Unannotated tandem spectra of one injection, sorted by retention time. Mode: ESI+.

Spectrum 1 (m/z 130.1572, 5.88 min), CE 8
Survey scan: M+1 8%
112.964	1
115.054	1
130.157	100

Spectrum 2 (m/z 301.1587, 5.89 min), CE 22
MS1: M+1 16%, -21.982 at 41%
102.089	1
115.035	1
117.037	1
121.062	1
123.115	2
129.037	1
139.110	1
159.065	1
159.089	1
189.032	1
227.075	1
301.158	100

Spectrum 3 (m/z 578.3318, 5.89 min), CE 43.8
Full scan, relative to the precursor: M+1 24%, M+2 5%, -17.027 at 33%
103.036	31
103.073	15
104.040	4
104.067	8
107.069	11
111.042	100
113.057	41
114.061	22
116.066	7
119.070	11
122.078	11
127.042	8
127.071	17
131.067	12
133.085	55
136.916	8
137.057	21
155.068	41
158.904	5
164.889	9
171.060	17
175.093	5
194.962	35
195.120	20
197.959	8
199.093	7
218.894	9
239.149	15
336.064	17
408.119	14
437.152	11
521.243	11

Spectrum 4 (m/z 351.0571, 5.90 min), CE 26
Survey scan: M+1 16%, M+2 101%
109.043	100

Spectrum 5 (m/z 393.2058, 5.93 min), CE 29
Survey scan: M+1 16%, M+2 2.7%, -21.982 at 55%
130.028	1
175.110	1
177.086	12
178.086	1
178.127	1
207.094	2
251.128	2
257.146	1
341.014	1
391.220	2
391.246	3
393.204	100

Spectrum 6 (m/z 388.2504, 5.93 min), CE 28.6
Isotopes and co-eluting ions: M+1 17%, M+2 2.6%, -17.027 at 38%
105.069	100
106.071	5

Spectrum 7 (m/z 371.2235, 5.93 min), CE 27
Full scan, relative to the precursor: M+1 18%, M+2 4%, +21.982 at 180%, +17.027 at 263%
101.058	70
103.074	44
105.068	74
106.069	15
109.067	16
114.089	64
115.035	54
115.097	15
117.053	72
123.068	16
123.113	19
132.970	9
133.084	100
135.092	14
146.036	23
151.071	28
158.115	28
203.067	9
223.152	32
269.134	24
295.104	19
298.019	18
309.110	18
352.172	12

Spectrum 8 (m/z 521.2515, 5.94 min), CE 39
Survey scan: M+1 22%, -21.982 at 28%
101.023	1
102.089	10
103.092	1
105.068	1
111.041	1
128.105	1
143.081	1
184.166	2
202.102	2
302.190	2
425.306	1
460.943	1
462.944	1
477.224	1
485.354	1
503.219	1
521.251	100

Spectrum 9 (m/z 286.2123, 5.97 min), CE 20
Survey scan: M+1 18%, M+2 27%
124.978	5
133.063	7
159.078	9
160.079	4
173.094	16
175.109	11
216.136	14
218.151	100
219.153	9
229.140	6
286.213	77

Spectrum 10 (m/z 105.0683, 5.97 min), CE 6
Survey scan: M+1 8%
103.053	4
105.068	100

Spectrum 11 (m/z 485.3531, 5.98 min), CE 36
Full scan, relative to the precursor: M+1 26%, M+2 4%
102.090	100
123.115	5
128.106	6
182.115	5
184.166	12

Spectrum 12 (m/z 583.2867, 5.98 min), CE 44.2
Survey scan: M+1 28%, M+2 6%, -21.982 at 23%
102.090	3
106.072	2
132.975	1
136.917	6
145.014	3
158.901	2
171.056	3
175.005	1
176.908	2
194.033	2
194.875	3
195.971	1
237.010	2
271.109	3
309.147	6
335.126	1
343.162	1
407.126	3
407.356	1
415.170	1
437.231	2
489.146	1
521.245	3
523.249	1
563.277	1
580.256	1
581.272	10
583.286	100

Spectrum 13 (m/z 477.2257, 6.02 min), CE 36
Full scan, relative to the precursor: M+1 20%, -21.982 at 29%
102.062	6
115.056	5
133.064	1
188.013	2
215.140	1
216.034	1
229.110	2
258.172	1
271.081	2
271.206	2
293.115	1
313.199	2
347.180	1
387.193	3
450.231	2
475.213	1
477.225	100

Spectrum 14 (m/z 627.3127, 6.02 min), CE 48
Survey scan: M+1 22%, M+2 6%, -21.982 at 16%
119.028	2
123.113	2
164.920	1
208.057	1
252.103	1
309.119	2
407.105	2
583.280	2
625.318	2
627.313	100

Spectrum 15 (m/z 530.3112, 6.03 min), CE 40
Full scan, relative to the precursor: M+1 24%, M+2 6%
102.090	100
103.093	6
111.041	14
125.057	8
128.078	4
129.054	7
133.084	7
142.939	5
145.047	5
146.116	21
155.068	6
164.917	6
189.040	5
341.229	7

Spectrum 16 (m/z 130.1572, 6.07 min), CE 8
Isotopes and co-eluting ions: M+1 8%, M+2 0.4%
112.966	1
130.157	100

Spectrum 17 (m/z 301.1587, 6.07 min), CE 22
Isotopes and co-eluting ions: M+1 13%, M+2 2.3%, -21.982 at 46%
101.104	1
107.083	1
113.059	1
123.113	2
133.048	1
133.075	1
135.081	1
146.053	1
157.100	1
159.084	2
159.987	1
169.097	2
170.102	1
197.152	2
203.074	2
212.075	1
243.154	1
257.123	1
301.157	100

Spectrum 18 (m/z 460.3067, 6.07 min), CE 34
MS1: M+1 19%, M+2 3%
105.074	22
119.083	62
133.064	22
133.083	47
134.089	100
135.040	34
143.084	85
175.144	73
365.055	27
393.178	41

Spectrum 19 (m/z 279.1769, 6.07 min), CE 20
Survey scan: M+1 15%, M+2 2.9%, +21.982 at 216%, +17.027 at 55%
122.052	4
129.090	19
133.084	8
173.051	5
201.043	100
202.045	11
219.169	4

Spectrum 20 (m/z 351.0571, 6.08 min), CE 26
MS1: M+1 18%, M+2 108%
109.043	100

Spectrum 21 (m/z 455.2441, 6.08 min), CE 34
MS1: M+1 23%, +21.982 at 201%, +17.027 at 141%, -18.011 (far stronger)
101.058	11
102.088	43
106.023	4
111.041	94
121.062	22
123.114	26
124.116	26
125.057	11
128.107	36
133.080	4
137.054	6
140.067	12
141.050	33
142.938	10
145.044	15
189.038	7
203.099	20
206.123	10
209.068	12
225.217	7
256.030	8
262.146	24
262.162	9
277.133	15
284.163	7
315.134	11
322.121	9
386.928	36
392.157	12
395.257	6
397.104	7
400.979	28
405.959	8
409.292	23
426.261	18
453.202	100

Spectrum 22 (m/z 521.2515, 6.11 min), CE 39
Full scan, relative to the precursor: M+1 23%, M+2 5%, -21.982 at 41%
521.252	100
521.442	1

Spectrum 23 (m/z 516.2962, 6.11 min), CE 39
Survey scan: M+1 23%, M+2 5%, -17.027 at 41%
101.058	7
107.068	9
111.043	100
113.057	11
117.088	10
118.055	6
125.057	20
129.062	8
133.084	66
149.078	6
151.095	6
155.067	43
173.079	6
175.093	4
177.108	8
195.120	5
244.124	6

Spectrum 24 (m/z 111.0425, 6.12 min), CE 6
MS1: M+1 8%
111.042	100
111.078	4

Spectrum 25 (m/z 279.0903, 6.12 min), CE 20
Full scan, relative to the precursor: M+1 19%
173.048	4
201.043	81
202.048	5
279.089	100

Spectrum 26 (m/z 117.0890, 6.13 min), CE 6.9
101.013	5
104.057	52
115.054	100
117.089	24

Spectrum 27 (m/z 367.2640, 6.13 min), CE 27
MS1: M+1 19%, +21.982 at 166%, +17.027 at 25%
101.056	55
101.093	26
102.087	18
103.033	28
104.070	32
105.067	88
109.042	25
109.064	20
111.042	63
111.077	38
113.058	31
117.090	100
119.082	71
123.121	21
129.047	47
129.089	29
131.075	36
144.053	22
147.044	29
167.063	19
167.883	22
169.075	28
175.069	24
186.122	58
195.133	29
201.049	37
225.131	46
246.060	24
247.131	24
250.177	27
251.127	18
261.137	17
262.150	37
269.184	29
290.169	20
325.135	25

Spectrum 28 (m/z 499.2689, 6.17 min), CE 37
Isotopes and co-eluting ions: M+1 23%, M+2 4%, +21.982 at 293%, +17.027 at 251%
109.063	11
111.041	100
113.057	18
125.059	19
129.053	17
131.067	23
133.083	52
135.076	5
195.123	12
217.105	7
466.334	7

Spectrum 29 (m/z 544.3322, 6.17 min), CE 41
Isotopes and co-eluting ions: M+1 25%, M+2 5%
103.124	27
107.069	10
111.040	100
113.060	36
125.057	90
133.088	93
137.050	29
195.108	11
261.126	16

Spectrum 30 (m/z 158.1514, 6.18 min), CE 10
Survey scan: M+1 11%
102.009	1
102.090	28
103.092	2
112.083	2
115.010	2
131.082	2
137.050	1
144.086	2
158.151	100

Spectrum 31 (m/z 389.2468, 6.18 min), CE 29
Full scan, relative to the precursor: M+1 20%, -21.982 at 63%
105.068	59
106.070	27
109.064	20
111.082	3
120.049	3
121.065	3
131.083	3
133.084	4
331.223	3
389.246	100

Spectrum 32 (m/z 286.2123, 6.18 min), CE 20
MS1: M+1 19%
102.090	5
109.026	5
111.043	6
112.074	5
127.110	13
144.099	8
145.062	7
173.093	14
175.110	21
195.133	5
201.123	4
211.141	6
216.132	22
218.152	100
219.153	19
229.139	12
251.156	6
286.212	97

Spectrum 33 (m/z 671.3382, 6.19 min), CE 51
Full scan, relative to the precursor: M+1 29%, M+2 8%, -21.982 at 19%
113.104	2
123.114	3
164.930	1
200.097	1
225.101	1
305.155	1
389.176	1
449.055	1
593.332	1
594.925	1
613.623	1
627.312	1
654.902	1
671.338	100

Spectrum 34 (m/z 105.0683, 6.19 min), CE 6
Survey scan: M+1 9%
103.053	11
105.068	100

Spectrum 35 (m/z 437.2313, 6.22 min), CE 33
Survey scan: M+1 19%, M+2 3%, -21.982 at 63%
105.067	1
111.071	4
114.091	4
119.048	1
169.094	1
190.048	2
329.135	2
435.250	6
437.230	100

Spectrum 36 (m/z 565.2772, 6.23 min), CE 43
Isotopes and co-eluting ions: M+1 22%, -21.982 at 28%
102.089	3
178.982	1
521.250	2
529.376	1
547.245	1
565.276	100

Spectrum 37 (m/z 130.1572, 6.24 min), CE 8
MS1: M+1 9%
102.044	2
113.913	1
128.055	2
130.157	100

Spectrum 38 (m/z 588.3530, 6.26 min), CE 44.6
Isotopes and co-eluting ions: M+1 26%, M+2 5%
102.089	25
111.041	100
113.056	18
128.105	20
129.050	9
202.102	28
217.103	7
221.929	27
267.108	29
267.120	9
282.124	13
284.153	16
331.172	15
468.291	6

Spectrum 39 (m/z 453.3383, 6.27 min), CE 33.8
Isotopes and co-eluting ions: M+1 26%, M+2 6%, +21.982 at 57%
102.090	5
113.105	10
114.089	100
115.073	5
115.095	10
208.178	10
209.162	58
210.164	12
226.188	33
227.171	22
228.155	23
229.158	7
322.243	30
323.248	9
339.270	5
340.265	4
435.326	14
436.328	6
451.246	14
451.274	7
453.337	33

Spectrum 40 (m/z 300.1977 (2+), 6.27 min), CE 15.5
101.020	6
102.090	100
104.095	5
114.047	5
115.038	6
121.098	4
123.114	61
128.107	7
133.099	4
140.131	6
145.046	4
159.063	11
182.036	7
193.136	33
202.106	24
216.121	39
217.043	4
234.178	6
300.198	17
302.191	16
303.194	4
324.213	5
416.224	4

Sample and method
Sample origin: Homo sapiens
Mass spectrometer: Agilent 6550 QTOF
Material: follicular fluid
Method: RPLC positive mode
Run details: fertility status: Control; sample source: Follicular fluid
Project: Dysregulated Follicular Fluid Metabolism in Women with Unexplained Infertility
